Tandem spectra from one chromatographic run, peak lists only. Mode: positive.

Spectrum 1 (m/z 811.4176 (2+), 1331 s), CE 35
strong (>30%): 680.3377 736.7606 737.4620
medium (5-30%): 666.2471 722.7989 723.5048 727.7862 788.5217 793.5153 1066.4674 1164.4753 1165.5077 1166.4624 1222.5035
weak (<5%): 666.9797 681.4015 728.5126 1065.5183

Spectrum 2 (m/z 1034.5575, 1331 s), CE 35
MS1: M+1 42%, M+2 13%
strong (>30%): 1016.5244
medium (5-30%): 416.3536 578.4277 902.5604
weak (<5%): 398.4518 560.5071 872.5055 1017.4281

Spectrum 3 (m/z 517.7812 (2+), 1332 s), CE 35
strong (>30%): 281.1157 355.0779 499.2892
medium (5-30%): 253.1327 282.1740 296.2815 309.4487 317.9114 325.1835 350.3391 356.2306 357.6525 413.7947 500.3042 501.3150 509.8719 561.2057 578.2797

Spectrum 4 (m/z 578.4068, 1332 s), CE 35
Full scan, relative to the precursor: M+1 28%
strong (>30%): 560.3825
medium (5-30%): 255.2001
weak (<5%): 561.4706

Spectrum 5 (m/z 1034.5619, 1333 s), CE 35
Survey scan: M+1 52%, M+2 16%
strong (>30%): 1016.4589
medium (5-30%): 416.4949 578.4697 902.5337
weak (<5%): 560.4329 872.4635 1017.6219

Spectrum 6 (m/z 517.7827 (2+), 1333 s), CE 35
strong (>30%): 282.0854 337.1525 338.3898 355.1640 375.3179 463.5365 499.1110 499.8996 500.5221 508.7803 565.3350
medium (5-30%): 310.9630 412.6675 436.4062 471.4943 474.4733 481.5569 486.9812

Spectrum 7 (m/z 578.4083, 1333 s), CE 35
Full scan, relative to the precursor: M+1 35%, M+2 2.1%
strong (>30%): 560.4518
medium (5-30%): 255.1729 561.3796
weak (<5%): 273.2456

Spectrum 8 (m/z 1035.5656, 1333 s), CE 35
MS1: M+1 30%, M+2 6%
strong (>30%): 1017.4729
medium (5-30%): 903.5765
weak (<5%): 399.4926 416.4425 417.5016 579.5310

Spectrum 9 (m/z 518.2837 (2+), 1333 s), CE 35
strong (>30%): 501.2679
medium (5-30%): 253.2094 500.4996 503.5632
weak (<5%): 175.4077 200.9740 238.2752 240.2823 249.7705 291.4787 317.1235 332.9877 338.2642 342.2123 356.3654 358.6171 389.1520 495.0582

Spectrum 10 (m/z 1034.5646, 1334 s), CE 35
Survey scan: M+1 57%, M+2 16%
strong (>30%): 1016.4865
medium (5-30%): 416.3815
weak (<5%): 398.4266 578.3998 872.4792 902.4966 1017.4692

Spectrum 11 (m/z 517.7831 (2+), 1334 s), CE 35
strong (>30%): 355.3225 385.0538 498.9579 508.7479 695.0283
medium (5-30%): 235.2383 276.1535 282.0699 295.3426 309.1618 317.3448 337.2119 401.1024 437.3191 455.5002 470.0335 473.2940 695.7689

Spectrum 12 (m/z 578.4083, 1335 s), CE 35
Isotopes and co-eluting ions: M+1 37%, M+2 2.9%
strong (>30%): 560.4119
medium (5-30%): 255.2137
weak (<5%): 561.4329

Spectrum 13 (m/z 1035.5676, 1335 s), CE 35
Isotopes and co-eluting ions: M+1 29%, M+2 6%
strong (>30%): 1017.5131
weak (<5%): 416.4232 417.4500 578.3036 579.4771 903.5109

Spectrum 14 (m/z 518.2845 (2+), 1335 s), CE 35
strong (>30%): 501.1685 536.6619 537.3455
medium (5-30%): 235.2740 281.0098 317.2222 331.2145 376.7766 421.2267 422.4564 445.0679 463.5146 478.9738 487.7747 499.6312 615.0695 630.7752 694.6038

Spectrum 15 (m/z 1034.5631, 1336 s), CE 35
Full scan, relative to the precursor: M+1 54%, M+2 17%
strong (>30%): 1016.4501
medium (5-30%): 416.3632 902.5371
weak (<5%): 398.3306 578.4469 872.3969 1017.4038

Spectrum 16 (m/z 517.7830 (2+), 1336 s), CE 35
strong (>30%): 317.1783 355.2613 358.4615 499.3095 536.7319
medium (5-30%): 244.2595 280.6094 337.2656 372.5615 386.1766 390.2084 399.7720 435.2371 441.4055 478.9872 500.3350 578.1553 695.3718

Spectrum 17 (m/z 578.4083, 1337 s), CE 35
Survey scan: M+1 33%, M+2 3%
strong (>30%): 560.3819
medium (5-30%): 255.2202 561.3387

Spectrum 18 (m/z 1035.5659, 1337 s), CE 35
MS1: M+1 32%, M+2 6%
strong (>30%): 1017.4507
medium (5-30%): 903.5348
weak (<5%): 398.4261 399.3478 416.3907 417.4637 578.3776 579.3829 873.5922 1018.6366

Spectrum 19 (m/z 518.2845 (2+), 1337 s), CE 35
strong (>30%): 500.2397 501.1688 536.9527 694.8938
medium (5-30%): 253.1573 314.0403 317.1097 328.2783 356.2640 358.4713 422.2311 427.1327 458.4634 461.8126 509.3348 556.8609 705.7404 828.5671

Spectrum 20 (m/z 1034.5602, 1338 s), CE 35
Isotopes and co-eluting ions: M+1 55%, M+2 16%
strong (>30%): 1016.4741
medium (5-30%): 416.4567 902.4822
weak (<5%): 398.3397 560.4487 578.4426 1017.5435

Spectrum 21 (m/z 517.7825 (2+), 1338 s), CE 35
strong (>30%): 499.2133
medium (5-30%): 281.2041 317.0801 337.1662 355.0740 358.1718 359.2952 401.1413 401.7952 463.3922 470.6987 473.3333 500.1692 536.7048 685.5776
weak (<5%): 301.2123 321.3075 427.4883

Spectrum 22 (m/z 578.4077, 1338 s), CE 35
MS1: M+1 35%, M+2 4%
strong (>30%): 560.4446
medium (5-30%): 255.2292 561.3768

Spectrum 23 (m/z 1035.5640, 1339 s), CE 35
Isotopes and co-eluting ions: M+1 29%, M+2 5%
strong (>30%): 1017.5043
weak (<5%): 399.4247 416.3493 417.3881 579.4064 903.4962

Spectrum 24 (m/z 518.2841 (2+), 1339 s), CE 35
strong (>30%): 500.0053 501.1281
medium (5-30%): 235.4559 345.4648 356.1810 394.9595 420.6396 458.6222 471.1294 472.6523 474.1342 501.9074 509.1454 509.7714 578.4506 614.4315 695.2255 872.1281

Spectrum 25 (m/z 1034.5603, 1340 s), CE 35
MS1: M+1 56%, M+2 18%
strong (>30%): 1016.5282
medium (5-30%): 416.4774 578.4700 902.5071
weak (<5%): 398.4400 560.4120 872.4860 1017.4158

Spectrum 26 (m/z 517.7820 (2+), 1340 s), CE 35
strong (>30%): 499.1774
weak (<5%): 311.2075 317.2468 337.1417 355.1110 468.4673 500.4028 502.4748 871.1057

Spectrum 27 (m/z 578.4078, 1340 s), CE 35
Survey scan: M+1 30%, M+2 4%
strong (>30%): 560.4005
medium (5-30%): 255.2025
weak (<5%): 561.4953

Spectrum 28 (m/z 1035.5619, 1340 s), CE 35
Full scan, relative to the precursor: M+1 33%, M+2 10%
strong (>30%): 1017.4585
weak (<5%): 399.4610 416.4313 417.4415 578.4490 579.4965 903.5104

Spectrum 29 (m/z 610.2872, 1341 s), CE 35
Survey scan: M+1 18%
strong (>30%): 397.2840 398.2084 448.1901 449.2066 578.3975
medium (5-30%): 195.0938 196.1001 236.1391 365.1486 366.2247 368.3259 369.2194 436.1754 437.1596 577.7783 592.3013
weak (<5%): 237.3010 593.3349

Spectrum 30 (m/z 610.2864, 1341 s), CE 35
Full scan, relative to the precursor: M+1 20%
strong (>30%): 397.2507 398.2682 448.1816 449.3055 578.3478
medium (5-30%): 195.1662 196.1119 236.1488 365.2393 366.2806 368.1648 369.2069 436.1729 437.2059
weak (<5%): 237.2198 337.3153 592.2069 593.2456

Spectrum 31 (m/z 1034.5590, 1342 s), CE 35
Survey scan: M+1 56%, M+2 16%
strong (>30%): 1016.4683
medium (5-30%): 416.5067 578.4122 902.4320
weak (<5%): 398.4052 872.5892 1017.4683

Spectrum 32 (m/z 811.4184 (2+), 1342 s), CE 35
strong (>30%): 680.2105 736.7648 737.4879
medium (5-30%): 666.2468 681.0615 722.7520 723.4583 788.4984 793.6257 1066.4407 1164.4786 1165.4597 1166.5232 1221.6863 1222.4849
weak (<5%): 667.1396 728.2445 995.4626

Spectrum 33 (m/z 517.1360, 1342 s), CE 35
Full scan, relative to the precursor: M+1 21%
strong (>30%): 499.1074

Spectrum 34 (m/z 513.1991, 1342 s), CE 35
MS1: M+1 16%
strong (>30%): 246.9633 477.0997 495.2629
medium (5-30%): 321.2999 326.9689 328.0251 351.3121 397.8607 441.0046 457.2288 458.8527 467.2511 468.3462 469.3560 476.3328 481.5653 486.1268 493.6908

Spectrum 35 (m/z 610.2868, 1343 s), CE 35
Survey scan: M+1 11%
strong (>30%): 397.2243 398.3022 448.1480 449.1738 578.3238
medium (5-30%): 195.0463 196.0501 236.2084 365.2340 366.2395 368.1930 369.2570 436.2211 437.2033
weak (<5%): 435.1761 577.4816 592.2335 593.3413

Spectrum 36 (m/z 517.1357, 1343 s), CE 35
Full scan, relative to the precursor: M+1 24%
strong (>30%): 499.1236
weak (<5%): 281.0200 282.0771 318.0446 337.1803 355.0931

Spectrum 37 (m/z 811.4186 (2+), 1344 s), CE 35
strong (>30%): 680.5058 736.7126 737.4236
medium (5-30%): 666.2210 679.8029 723.0078 788.5408 793.3829 794.1652 802.1310 1066.4030 1164.4907 1165.4786 1166.4994 1222.5564
weak (<5%): 666.8829 728.6089 1065.4209

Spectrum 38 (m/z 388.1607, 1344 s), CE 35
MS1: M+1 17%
strong (>30%): 231.0091 335.0053
medium (5-30%): 127.0938 189.1054 213.0827 248.2527 248.9914 266.0762 317.1424 352.3997 353.0447
weak (<5%): 145.0731

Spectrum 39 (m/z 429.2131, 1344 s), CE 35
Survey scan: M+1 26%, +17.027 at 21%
strong (>30%): 336.1290 411.2142
medium (5-30%): 145.1435 177.1841 196.0944 233.1479 299.1144 301.0740 321.0937 335.0261 343.0903 345.0932 347.9853 376.1873 383.1777 385.2070 392.9842 394.0639

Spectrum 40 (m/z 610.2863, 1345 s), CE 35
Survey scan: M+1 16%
strong (>30%): 397.2310 398.2269 448.1969 449.2300 578.1907
medium (5-30%): 195.0620 196.0809 236.2170 365.2973 366.3444 369.2026 436.3210 437.1702 593.1340
weak (<5%): 237.2047 368.2288 435.2398 592.2386

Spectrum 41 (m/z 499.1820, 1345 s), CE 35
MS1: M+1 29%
strong (>30%): 163.0275 319.1835
medium (5-30%): 281.2240 316.9949 481.0811
weak (<5%): 145.0533 233.1095 244.9914 299.3218 453.2868 463.9110

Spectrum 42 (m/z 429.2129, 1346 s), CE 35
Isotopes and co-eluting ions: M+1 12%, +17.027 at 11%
strong (>30%): 411.2105
medium (5-30%): 332.6658 336.2604 338.1865 343.1616 368.9342 375.2965 394.2253 419.8066
weak (<5%): 144.9783 185.0970 318.8012 339.1157 345.3164 348.3420 383.2356 385.2356 400.2830

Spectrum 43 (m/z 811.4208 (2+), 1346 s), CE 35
strong (>30%): 680.2315 736.9164
medium (5-30%): 666.2518 680.9847 722.9578 738.0106 788.5478 794.0089 1066.5442 1164.6111 1165.5703 1222.5520
weak (<5%): 666.9297 728.5357 793.2553 802.1569 1065.4641 1166.4490

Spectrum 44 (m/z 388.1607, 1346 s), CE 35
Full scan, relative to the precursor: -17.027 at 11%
strong (>30%): 230.9761 335.0070
medium (5-30%): 127.0935 189.1459 213.1959 248.2178 248.9387 266.0562 317.0832 352.9387
weak (<5%): 145.0939 201.1409 352.0669 370.1138

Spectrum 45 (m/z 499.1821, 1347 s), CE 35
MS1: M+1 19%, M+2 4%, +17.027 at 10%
strong (>30%): 163.1486 319.1736 481.1198
medium (5-30%): 145.1157 281.1199 336.9239 370.0393 444.9647 464.0146
weak (<5%): 215.0838 215.8713 298.9135 352.1568 365.0748 455.3813 456.3636 471.2642 481.9348

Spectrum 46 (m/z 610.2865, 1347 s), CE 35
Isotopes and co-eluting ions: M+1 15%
strong (>30%): 397.1636 398.1980 448.1696 449.1599 578.3838
medium (5-30%): 195.0445 236.1153 365.2449 366.3018 368.2073 369.2461 436.0640 437.0787 577.7805
weak (<5%): 174.2102 196.0154 237.1700 337.1597

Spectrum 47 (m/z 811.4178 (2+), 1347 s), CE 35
strong (>30%): 680.3625 736.7595
medium (5-30%): 666.4209 722.9363 737.5054 788.3099 788.9142 793.7237 1066.4858 1164.4980 1165.5465 1166.4941 1222.4553
weak (<5%): 665.7689 681.3027 728.2339 995.4429 1065.4585

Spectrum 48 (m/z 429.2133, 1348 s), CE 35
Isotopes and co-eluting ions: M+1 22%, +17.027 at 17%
strong (>30%): 336.2872 411.2414 419.7915
medium (5-30%): 231.2719 248.9510 265.2982 267.1417 309.0860 311.1585 327.0990 337.0390 339.0949 348.2250 384.3677 386.3676 413.6827
weak (<5%): 274.1020 412.2257

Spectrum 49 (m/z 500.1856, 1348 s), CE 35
strong (>30%): 156.1158 163.0244 164.2132 252.2336 319.2783 320.0671 371.1598 419.2009 432.0894 446.9345 455.0604 482.1113
medium (5-30%): 273.1778 287.0697 318.0178 338.1548 482.9798 489.1344

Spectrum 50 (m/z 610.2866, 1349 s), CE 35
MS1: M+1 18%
strong (>30%): 397.1721 398.2327 448.1731 449.2523 578.3443
medium (5-30%): 195.0824 196.1170 236.2371 365.2970 366.2344 369.2488 435.9275 437.2097 592.3958
weak (<5%): 367.2191 368.2083 561.2809 593.3121

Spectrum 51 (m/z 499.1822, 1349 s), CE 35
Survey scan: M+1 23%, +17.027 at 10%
strong (>30%): 163.1672 319.1046 370.0219 463.7733 481.0007
medium (5-30%): 154.9855 215.1063 216.1634 233.1116 233.8407 281.1956 337.2498 418.7769 428.2571 435.2238 445.8971 481.9504 490.7020

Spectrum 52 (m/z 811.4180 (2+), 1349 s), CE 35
strong (>30%): 680.3335 737.0436
medium (5-30%): 666.3671 722.9873 736.4033 737.9649 788.4482 793.6166 1066.5477 1164.4993 1165.4362 1166.5027 1222.4873
weak (<5%): 308.3308 727.7986 728.7252 802.2632 995.4378

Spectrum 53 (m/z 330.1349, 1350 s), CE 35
strong (>30%): 312.1159

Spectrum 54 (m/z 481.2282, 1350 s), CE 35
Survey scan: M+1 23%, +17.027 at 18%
strong (>30%): 445.0718 463.2126
medium (5-30%): 214.9937 231.1316 233.2191 288.2451 289.2331 316.8563 319.1463 341.2413 385.3315 394.0597 395.0385 402.8466 427.2278 434.9916 437.1370 439.7912

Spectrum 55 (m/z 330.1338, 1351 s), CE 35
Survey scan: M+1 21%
strong (>30%): 312.1047

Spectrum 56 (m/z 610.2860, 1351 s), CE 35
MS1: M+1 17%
strong (>30%): 397.1906 398.2093 448.1744 449.2525 578.2529
medium (5-30%): 195.0820 196.0798 236.0871 365.2381 366.2084 368.2230 369.2068 436.1345 437.1683
weak (<5%): 237.1023 381.2714 435.1326 593.2556

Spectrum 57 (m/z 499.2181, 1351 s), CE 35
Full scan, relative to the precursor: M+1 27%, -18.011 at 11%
strong (>30%): 163.0530 370.2371 463.9677 481.0897
medium (5-30%): 215.1854 216.0638 231.2232 233.0125 233.9710 250.9937 281.1569 319.1510 428.0763 435.2818 445.0717 446.1394 463.3675 482.1391

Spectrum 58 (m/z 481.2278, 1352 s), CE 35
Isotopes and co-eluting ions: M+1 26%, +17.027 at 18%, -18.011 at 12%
strong (>30%): 463.0958
medium (5-30%): 159.0298 215.0602 231.1406 233.1085 245.1803 319.3798 357.0073 396.2605 423.3481 430.4255 435.2073 437.2059 444.7367 445.3784
weak (<5%): 249.2020 299.1970 390.8005

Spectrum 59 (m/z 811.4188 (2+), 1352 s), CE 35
strong (>30%): 680.2516 736.9061
medium (5-30%): 666.3425 680.9990 722.8314 727.9678 737.9304 788.3187 793.9179 1066.4637 1165.4550 1222.5537
weak (<5%): 723.5663 788.9984 793.2785 1065.3451 1164.4016 1166.5339

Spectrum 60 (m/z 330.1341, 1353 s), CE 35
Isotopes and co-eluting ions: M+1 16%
strong (>30%): 312.0756

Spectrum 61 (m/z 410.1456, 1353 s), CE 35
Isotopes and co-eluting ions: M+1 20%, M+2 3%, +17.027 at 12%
strong (>30%): 392.1729
medium (5-30%): 204.1426
weak (<5%): 186.1243 374.1389

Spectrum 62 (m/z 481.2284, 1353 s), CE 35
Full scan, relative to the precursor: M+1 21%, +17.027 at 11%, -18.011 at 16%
strong (>30%): 463.1208
medium (5-30%): 215.1187 319.1946 359.3184 396.3026 427.1131 435.1034 436.9277 445.0251
weak (<5%): 187.2301 249.2972 257.0352 289.1142 317.3061 334.0125 340.9906 400.9862 439.9782

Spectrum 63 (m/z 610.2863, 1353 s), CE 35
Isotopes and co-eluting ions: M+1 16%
strong (>30%): 397.2625 398.3240 448.2260 449.1951 578.1744
medium (5-30%): 195.0860 196.1094 236.2010 365.1927 366.1982 368.1269 369.1696 436.3046 437.1345 593.2590
weak (<5%): 174.1322 435.4347 592.2579

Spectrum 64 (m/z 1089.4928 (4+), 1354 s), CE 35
strong (>30%): 1049.5718 1056.5507 1061.0243 1370.5571 1376.5704 1408.1617 1413.9138 1414.6201
medium (5-30%): 1013.1689 1024.0577 1045.1624 1052.1514 1053.4999 1054.2632 1359.3772 1364.7015 1402.7328 1409.0459

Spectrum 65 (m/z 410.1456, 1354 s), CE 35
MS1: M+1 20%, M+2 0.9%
strong (>30%): 392.1355
medium (5-30%): 204.2194
weak (<5%): 186.1555 374.1173

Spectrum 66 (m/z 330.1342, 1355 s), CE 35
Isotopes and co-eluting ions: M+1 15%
strong (>30%): 312.0594

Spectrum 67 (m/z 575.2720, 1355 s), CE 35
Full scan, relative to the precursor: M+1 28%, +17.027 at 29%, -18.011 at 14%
strong (>30%): 233.1586 374.4024 553.7415 557.4205 561.8447
medium (5-30%): 309.2959 377.1979 383.2532 393.0945 395.2129 413.2482 427.3149 448.8738 528.8286 531.3621 539.2109 556.6790 566.9795

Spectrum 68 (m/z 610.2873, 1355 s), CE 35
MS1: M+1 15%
strong (>30%): 397.2480 398.2158 448.1760 449.2097 578.4003
medium (5-30%): 195.0752 196.0795 236.1087 237.1994 365.2123 366.2392 368.3050 369.1784 436.1464 437.2137 577.7458 592.2610
weak (<5%): 435.2006

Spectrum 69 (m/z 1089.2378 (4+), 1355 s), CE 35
strong (>30%): 1414.2570
medium (5-30%): 1021.3483 1028.5479 1049.3879 1052.2177 1053.9695 1056.5889 1061.0853 1290.5380 1359.8263 1364.8046 1370.5823 1371.3773 1375.7941 1376.7422 1408.3539 1409.1566 1413.6434

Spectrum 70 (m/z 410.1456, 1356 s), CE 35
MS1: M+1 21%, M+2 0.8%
strong (>30%): 392.1356
medium (5-30%): 186.1160 204.1305
weak (<5%): 158.1399 374.2104

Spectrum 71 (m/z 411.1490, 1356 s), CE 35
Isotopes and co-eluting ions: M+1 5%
strong (>30%): 393.0956
medium (5-30%): 204.1006 205.1225
weak (<5%): 187.1881 375.1919

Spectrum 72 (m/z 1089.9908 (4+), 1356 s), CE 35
strong (>30%): 1376.9420 1414.4288
medium (5-30%): 1028.2977 1048.0621 1049.7662 1052.0876 1054.1226 1056.7546 1061.1381 1353.8851 1365.0736 1370.6162 1371.3508 1376.3170 1402.7206 1404.8065 1408.3409 1408.9841

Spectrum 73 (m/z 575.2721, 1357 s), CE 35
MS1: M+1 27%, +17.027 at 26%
strong (>30%): 187.1760 215.1273 319.3443 393.1012 393.9644 395.0063 539.1874 556.6472 557.3637
medium (5-30%): 251.0845 341.2454 412.1011 413.2656 431.8246 462.2701 486.1955 531.3422 564.9390

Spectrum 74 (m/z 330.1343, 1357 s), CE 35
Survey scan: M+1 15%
strong (>30%): 270.2910 312.1038
medium (5-30%): 184.1614 224.1394 252.1793 286.0460 287.0386
weak (<5%): 115.0482 144.1446 156.1107 179.9512 210.2384 234.0612 242.2688 284.2529 305.0032 313.1616 320.7046

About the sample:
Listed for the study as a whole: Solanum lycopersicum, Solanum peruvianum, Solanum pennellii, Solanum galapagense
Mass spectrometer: LTQ-FT (Thermo Fisher Scientific)
This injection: tissue: fruit; organism: Solanum habrochaites; cultivar: LA1777
Study: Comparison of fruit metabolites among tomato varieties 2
